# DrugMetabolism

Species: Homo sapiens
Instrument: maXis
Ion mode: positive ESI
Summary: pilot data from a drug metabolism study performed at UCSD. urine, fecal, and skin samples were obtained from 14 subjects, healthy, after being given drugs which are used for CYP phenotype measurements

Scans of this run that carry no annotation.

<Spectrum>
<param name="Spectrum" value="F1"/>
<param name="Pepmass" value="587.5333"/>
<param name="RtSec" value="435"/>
<mz>80.9454 107.9649 196.0972 231.0266 238.1465 247.9458 250.8649 253.3012 308.8302 313.8882 388.0846 497.4603 502.3192 511.3794 515.2692 532.9874 572.7354 584.5274</mz>
<h>10000 5454 3864 3977 4089 4431 5341 3748 2954 3864 4089 3181 4543 3748 4202 3748 3295 3407</h>
</Spectrum>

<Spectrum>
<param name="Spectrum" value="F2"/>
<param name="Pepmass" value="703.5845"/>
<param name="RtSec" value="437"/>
<mz>86.0961 125.0039 138.9124 158.9710 184.0742 185.0742 254.8255 286.0106 294.2463 316.8524 349.1656 357.8831 386.1603 451.7811 495.2993 607.3907 686.5610 703.5784</mz>
<h>546 791 621 659 10000 1093 678 753 546 640 791 546 621 584 565 1431 659 3767</h>
</Spectrum>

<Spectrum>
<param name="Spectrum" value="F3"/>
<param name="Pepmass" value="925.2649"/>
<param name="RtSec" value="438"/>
<mz>167.0573 223.0614 247.7884 281.0557 297.0868 299.0657 355.0695 357.0570 371.1017 372.1096 373.0988 373.9106 420.7819 429.0970 445.1243 446.1153 446.9859 802.4974</mz>
<h>2260 2371 1333 1666 1519 4297 10000 1704 7998 1926 3777 1444 1555 3372 5000 2074 1593 1371</h>
</Spectrum>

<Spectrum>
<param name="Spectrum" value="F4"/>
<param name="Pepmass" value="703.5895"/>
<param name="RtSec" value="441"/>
<mz>80.9470 86.0962 184.0419 184.0734 185.0766 206.8927 226.9450 227.9537 289.0983 337.2729 371.1046 379.3105 402.4462 411.3709 448.2135 615.4666 630.5412 700.5440</mz>
<h>546 1201 464 10000 1760 969 600 518 627 627 437 437 655 668 478 546 450 464</h>
</Spectrum>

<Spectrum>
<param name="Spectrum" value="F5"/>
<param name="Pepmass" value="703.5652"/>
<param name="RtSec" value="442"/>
<mz>154.1350 184.0728 437.3787 685.6089</mz>
<h>439 10000 417 439</h>
</Spectrum>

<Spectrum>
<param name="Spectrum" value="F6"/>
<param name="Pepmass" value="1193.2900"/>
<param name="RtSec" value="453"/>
<mz>86.0959 120.0815 129.0652 129.1028 136.0731 209.0581 284.1229 995.6569 1026.2856 1165.6493 1179.5619 1181.7539 1183.3031 1184.5565 1189.5813 1189.6803 1190.3491 1191.2565</mz>
<h>10000 3513 3799 2428 2629 2600 3857 3086 3628 2686 3401 2428 2485 2942 2800 2485 3542 2515</h>
</Spectrum>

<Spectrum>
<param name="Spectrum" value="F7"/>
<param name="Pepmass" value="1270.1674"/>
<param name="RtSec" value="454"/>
<mz>84.0442 86.0961 120.0811 129.0990 136.0744 713.1258 925.8183 1084.7065 1164.7546 1196.0197 1198.2880 1200.3108 1258.3783 1261.0018 1263.7864 1265.9049 1268.0498 1268.2350</mz>
<h>3733 6133 10000 7798 2666 4333 3101 2800 2666 3167 2700 2966 3132 4468 3167 3066 2900 2734</h>
</Spectrum>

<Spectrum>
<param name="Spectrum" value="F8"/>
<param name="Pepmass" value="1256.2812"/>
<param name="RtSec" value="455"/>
<mz>86.0957 120.0818 129.1014 136.0740 183.1093 249.1605 1145.1633 1223.4425 1232.6871 1244.3628 1245.3430 1249.2092 1250.1322 1252.3777 1252.5325 1253.3965 1254.1637 1254.5382</mz>
<h>10000 5190 4812 2957 3608 3093 3540 2886 3745 7422 2886 3059 3127 3401 2920 3677 5259 4983</h>
</Spectrum>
